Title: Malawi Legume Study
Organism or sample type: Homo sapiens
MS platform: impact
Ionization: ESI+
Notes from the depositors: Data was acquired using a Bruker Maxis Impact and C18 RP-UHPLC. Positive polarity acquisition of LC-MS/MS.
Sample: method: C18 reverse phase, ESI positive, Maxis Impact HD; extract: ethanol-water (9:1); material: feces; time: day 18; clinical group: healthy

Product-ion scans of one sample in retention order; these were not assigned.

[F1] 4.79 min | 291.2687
105.030	35
115.960	29
121.061	41
147.119	56
165.114	31
169.099	28
195.098	49
200.019	34
210.214	25
212.016	47
218.992	25
225.038	26
237.956	41
242.245	100
244.140	40
250.028	41
250.963	41
265.224	28
272.180	34
280.997	34
288.275	24
291.270	46

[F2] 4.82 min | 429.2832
84.961	10
112.990	7
131.164	10
171.033	8
171.119	8
184.008	8
186.960	7
196.017	9
198.981	8
227.152	11
227.182	7
235.119	12
243.132	7
257.207	7
270.923	7
296.177	12
301.070	8
313.090	9
346.676	9
392.860	7
413.307	10
429.281	100

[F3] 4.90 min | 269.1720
86.096	8
135.000	5
141.125	6
168.945	5
172.077	6
175.026	7
193.084	8
204.883	6
230.142	9
235.840	10
244.130	6
245.041	5
251.203	6
264.009	8
265.949	9
267.206	10
269.172	100

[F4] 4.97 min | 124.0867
123.057	4
123.094	12
123.693	5
124.087	100

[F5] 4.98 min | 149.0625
80.990	8
105.014	11
105.039	6
121.028	8
133.968	13
140.996	10
149.061	100

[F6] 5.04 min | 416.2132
107.085	3
119.086	100
120.089	11
135.080	12

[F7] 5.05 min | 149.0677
96.054	54
97.992	39
105.033	100
110.014	55
129.979	30
130.085	45

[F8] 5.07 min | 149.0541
80.008	23
91.902	19
93.047	20
100.074	27
105.034	100
106.082	24
132.005	18
133.028	20

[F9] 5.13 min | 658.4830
117.091	100
119.106	7
133.088	10
135.098	7
160.147	9
175.090	7
175.133	36
233.173	25
234.179	8
251.975	7
252.090	7
253.125	7
263.162	9
280.922	10
291.216	26
349.260	11
350.256	12
351.199	9
375.097	7
441.253	7
483.337	8
496.039	8

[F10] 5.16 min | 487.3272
162.110	8
178.999	6
202.012	7
220.022	6
299.260	16
313.269	11
322.209	6
345.179	6
357.278	10
360.020	6
369.925	6
391.103	6
416.103	7
421.096	7
423.460	7
426.913	6
446.280	6
452.865	7
464.223	6
485.180	6
485.277	6
487.325	100

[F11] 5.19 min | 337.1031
117.069	1
123.114	1
126.075	1
154.122	1
165.017	1
185.027	1
205.121	1
206.088	1
221.115	1
225.159	1
229.073	1
233.970	1
234.935	1
246.981	1
293.198	1
302.175	1
308.141	1
314.777	1
319.194	1
321.110	1
335.220	19
337.105	100

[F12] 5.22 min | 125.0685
84.041	23
84.960	100
102.971	26
116.970	29

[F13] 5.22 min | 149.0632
105.008	6
105.033	26
108.066	6
109.075	5
131.088	6
134.026	6
141.086	5
149.061	100

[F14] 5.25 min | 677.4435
136.080	9
164.930	12
192.107	7
215.027	7
291.179	10
327.147	8
337.106	21
343.121	7
363.075	9
365.137	35
411.195	7
514.966	8
519.159	8
538.502	9
551.312	7
616.119	8
618.212	10
633.005	10
651.012	7
674.347	8
675.010	7
677.439	100

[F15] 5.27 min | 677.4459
116.078	8
147.081	8
199.145	8
211.110	7
247.126	7
263.131	6
298.706	8
307.044	6
337.118	7
353.157	7
365.133	31
367.241	7
426.999	8
459.353	7
521.973	6
538.534	7
628.880	6
635.324	9
653.392	8
666.180	6
672.614	6
677.445	100

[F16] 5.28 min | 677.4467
192.886	6
246.093	8
303.008	6
325.135	7
326.090	7
337.108	13
351.211	14
365.135	23
391.220	7
422.137	7
441.149	6
479.346	7
538.521	11
564.339	6
568.791	6
614.012	6
625.542	7
630.674	7
666.660	8
672.855	6
674.333	7
677.441	100

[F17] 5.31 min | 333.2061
149.059	100
149.104	9
150.063	14
169.100	8
172.138	8
196.867	6
199.082	9
205.087	6
215.103	8
223.059	6
224.780	5
226.889	5
239.236	6
250.940	7
254.146	9
265.136	8
275.181	9
315.152	8
331.056	6
331.176	8
331.203	7
333.202	53

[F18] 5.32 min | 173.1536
81.073	6
83.050	4
85.100	9
89.059	30
95.085	4
101.057	5
103.075	17
107.069	4
107.085	4
111.077	8
111.119	7
117.088	8
119.023	5
121.084	5
135.119	6
137.137	6
139.110	3
140.038	4
148.971	4
153.125	6
170.037	4
173.157	100

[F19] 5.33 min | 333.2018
107.052	6
126.094	6
133.083	6
135.048	7
135.116	6
140.010	7
149.062	100
150.065	8
218.114	6
223.060	12
225.042	7
258.269	6
265.132	7
267.169	7
287.043	8
288.147	6
310.045	7
323.058	7
326.912	7
331.181	10
331.212	8
333.204	22

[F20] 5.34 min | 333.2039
86.097	5
91.980	5
105.038	6
106.034	6
114.062	6
131.061	5
147.077	5
149.059	100
149.116	6
150.060	17
163.058	5
169.985	5
177.038	4
203.063	5
247.124	13
253.148	7
265.127	8
299.052	5
310.023	4
315.283	5
331.210	12
333.202	42

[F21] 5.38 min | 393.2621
85.028	9
110.073	8
133.992	8
147.119	10
167.019	7
190.942	7
201.002	9
205.006	7
212.915	8
212.981	7
221.141	10
228.112	9
233.115	8
269.066	7
313.951	9
316.057	7
327.183	7
339.219	7
348.007	9
353.072	10
367.057	7
393.260	100

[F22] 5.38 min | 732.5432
117.089	96
125.030	19
168.041	27
175.139	22
178.070	21
185.080	21
198.885	21
256.128	19
259.098	25
311.007	21
349.050	19
349.249	25
353.797	19
414.165	20
441.877	21
542.012	19
556.082	23
593.648	24
617.815	27
715.504	25
715.546	30
732.537	100

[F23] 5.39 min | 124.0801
123.092	10
123.961	3
124.037	5
124.066	5
124.087	100

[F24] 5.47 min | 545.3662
153.021	5
271.115	5
275.010	5
278.894	5
285.243	6
341.183	4
365.133	5
389.444	5
398.111	6
403.121	5
441.781	5
458.094	4
486.115	5
486.591	5
488.284	5
489.264	5
494.024	5
503.321	11
504.919	5
519.817	8
524.058	5
545.372	100

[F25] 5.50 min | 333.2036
85.100	8
105.033	4
121.102	5
149.060	79
151.060	9
238.967	4
267.171	6
271.214	8
276.023	4
279.227	6
280.236	4
289.004	8
293.167	5
299.254	5
306.857	6
309.896	7
331.110	7
331.188	4
331.223	10
333.203	100

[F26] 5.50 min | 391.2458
80.951	7
112.983	7
162.084	6
166.061	11
184.072	6
193.918	8
196.990	6
197.078	7
212.912	9
254.924	9
261.130	11
263.015	9
271.931	6
308.147	8
312.862	6
328.975	12
335.067	6
355.056	7
355.195	11
387.025	8
389.241	6
391.244	100

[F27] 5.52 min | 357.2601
93.070	5
95.088	6
98.102	5
107.089	6
113.060	4
133.049	4
147.117	4
245.178	4
262.939	4
263.241	4
264.240	9
275.007	6
275.152	6
293.099	5
294.164	4
313.184	4
337.198	4
339.295	5
340.250	4
355.178	9
355.291	13
357.260	100

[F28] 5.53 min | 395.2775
76.964	9
83.082	7
85.028	6
86.097	6
89.058	6
123.043	7
149.130	6
201.102	5
239.146	10
248.020	7
250.945	6
259.110	5
275.029	6
303.187	6
307.233	6
335.171	7
339.981	6
361.243	8
379.309	23
385.194	5
393.249	9
395.279	100

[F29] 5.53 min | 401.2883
95.084	4
116.059	4
133.061	9
151.980	4
173.136	4
195.092	6
196.976	4
209.120	4
215.024	7
240.000	5
251.076	4
275.160	14
275.340	5
276.160	8
293.166	7
295.199	5
321.807	4
359.171	8
382.012	5
390.023	4
399.302	19
401.289	100

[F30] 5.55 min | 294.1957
85.101	10
93.020	9
109.101	6
112.029	37
112.990	4
113.025	6
121.033	12
131.003	16
149.012	20
167.023	12
183.175	10
184.176	8
203.112	100
204.112	9
223.048	20
239.001	5
257.144	4
257.208	6
275.152	16
276.163	4
279.273	4
294.196	94
